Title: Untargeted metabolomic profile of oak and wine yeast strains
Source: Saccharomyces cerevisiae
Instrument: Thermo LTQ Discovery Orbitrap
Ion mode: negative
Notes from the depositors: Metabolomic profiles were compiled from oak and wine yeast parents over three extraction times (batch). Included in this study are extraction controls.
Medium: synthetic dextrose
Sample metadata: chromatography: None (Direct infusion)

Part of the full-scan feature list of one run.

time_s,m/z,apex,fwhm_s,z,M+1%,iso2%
37,486.185,4.1e4,4,-,-,-
38,785.750,4.9e4,9,-,-,-
38,96.960,6.4e5,2,-,-,-
38,655.620,2.6e5,11,-,-,-
38,163.844,9.1e4,9,-,-,-
38,72.818,8.2e4,8,-,-,-
38,326.560,6.2e4,9,-,-,-
38,326.548,3.7e4,3,-,-,-
39,655.582,2.7e5,3,-,-,-
39,163.848,7.2e4,9,-,-,-
39,163.801,6.8e4,3,-,-,-
39,326.604,4.1e4,8,-,-,-
40,655.512,3.7e5,4,-,-,-
40,655.729,3.5e5,3,-,-,-
40,220.887,3.8e4,3,-,-,-
40,656.155,2.8e5,4,-,-,-
41,656.207,3.1e5,4,-,-,-
41,486.173,4.4e4,2,-,-,-
41,78.960,2.7e4,4,-,-,-
41,655.107,2.1e5,4,-,-,-
41,654.902,8.5e4,3,-,-,-
41,72.825,7.2e4,8,-,-,-
41,72.813,7.0e4,5,-,-,-
41,163.877,8.4e4,3,-,-,-
42,655.432,4.3e5,2,-,-,-
42,785.762,6.1e4,2,-,-,-
42,326.626,2.1e4,4,-,-,-
